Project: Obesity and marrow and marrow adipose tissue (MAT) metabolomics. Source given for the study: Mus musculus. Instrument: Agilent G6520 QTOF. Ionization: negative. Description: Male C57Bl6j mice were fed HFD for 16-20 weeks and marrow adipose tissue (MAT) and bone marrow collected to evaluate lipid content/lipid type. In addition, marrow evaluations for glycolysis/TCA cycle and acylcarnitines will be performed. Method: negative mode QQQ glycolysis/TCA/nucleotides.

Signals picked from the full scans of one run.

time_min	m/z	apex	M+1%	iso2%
31.91	502.261	9.5e2	-	-
31.93	265.148	8.0e2	-	-
31.94	270.900	7.7e2	-	-
31.98	290.909	1.2e3	-	-
31.98	280.987	9.8e2	-	-
31.99	195.037	9.9e2	-	-
32.01	297.824	7.6e2	-	-
32.03	486.253	1.3e3	-	-
32.03	260.921	9.1e2	-	-
32.03	128.037	8.0e2	-	-
32.04	473.270	7.7e2	-	-
32.06	276.934	9.9e2	-	-
32.08	227.203	1.3e3	-	-
32.08	697.348	7.7e2	-	-
32.09	291.100	7.9e2	-	-
32.09	156.949	7.8e2	-	-
32.09	219.847	7.7e2	-	-
32.11	276.934	1.0e3	-	-
32.13	517.277	9.0e2	-	-
32.13	446.242	7.6e2	-	-
32.18	209.068	1.1e3	-	-
32.18	389.122	1.0e3	-	-
32.18	265.149	8.9e2	-	-
32.18	297.028	7.6e2	-	-
32.21	253.020	1.5e3	-	-
32.21	134.896	1.0e3	-	-
32.24	488.276	9.9e2	-	-
32.28	280.987	7.8e2	-	-
32.29	331.098	9.8e2	-	-
32.29	472.254	9.4e2	-	-
32.31	171.138	8.9e2	-	-
32.31	293.893	8.1e2	-	-
32.33	275.110	9.2e2	-	-
32.33	372.137	8.1e2	-	-
32.34	285.104	1.1e3	-	-
32.39	208.073	1.6e3	-	-
32.39	488.282	1.1e3	-	-
32.41	209.067	1.2e3	-	-
32.41	515.280	9.6e2	-	-
32.43	263.059	1.1e3	-	-
32.43	241.219	1.0e3	-	-
32.44	193.056	1.1e3	-	-
32.44	250.041	1.0e3	-	-
32.48	257.823	1.0e3	-	-
32.48	517.282	9.8e2	-	-
32.48	219.846	9.5e2	-	-
32.48	635.362	8.2e2	-	-
32.49	134.894	1.3e3	-	-
32.49	370.872	1.0e3	-	-
32.51	488.277	1.2e3	-	-
32.51	444.240	8.5e2	-	-
32.51	531.287	8.0e2	-	-
32.52	341.035	1.3e3	-	-
32.52	313.911	1.2e3	-	-
32.52	194.912	1.0e3	-	-
32.57	529.290	1.2e3	-	-
32.59	280.984	1.0e3	-	-
32.59	111.004	7.9e2	-	-
32.62	288.070	1.1e3	-	-
32.62	444.974	8.7e2	-	-
32.62	132.870	8.6e2	-	-
32.62	389.022	7.9e2	-	-
32.64	195.038	8.0e2	-	-
32.66	285.098	1.0e3	-	-
32.66	331.099	9.8e2	-	-
32.66	463.272	9.4e2	-	-
32.66	635.360	8.2e2	-	-
32.69	290.909	1.4e3	-	-
32.69	513.296	1.0e3	-	-
32.69	661.379	7.5e2	-	-
32.71	177.042	1.4e3	-	-
32.71	444.240	8.4e2	-	-
32.71	289.105	7.6e2	-	-
32.79	329.096	1.5e3	-	-
32.81	486.257	9.5e2	-	-
32.82	325.186	1.1e3	-	-
32.84	326.023	1.0e3	-	-
32.86	260.922	9.9e2	-	-
32.87	195.036	1.0e3	-	-
32.87	280.986	1.0e3	-	-
32.89	276.933	1.1e3	-	-
32.89	517.280	8.7e2	-	-
32.89	473.267	8.5e2	-	-
32.89	265.149	8.2e2	-	-
32.89	502.258	8.0e2	-	-
32.91	171.138	7.9e2	-	-
32.92	488.281	1.2e3	-	-
32.92	227.203	1.2e3	-	-
32.92	331.105	7.9e2	-	-
32.94	513.293	9.4e2	-	-
32.94	199.807	8.4e2	-	-
32.94	462.269	7.7e2	-	-
32.96	331.099	1.1e3	-	-
32.96	370.868	7.6e2	-	-
32.97	488.272	9.8e2	-	-
32.99	191.022	8.4e2	-	-
32.99	297.031	8.4e2	-	-
33.02	211.935	1.2e3	-	-
33.04	257.926	1.5e3	-	-
33.04	290.912	1.1e3	-	-
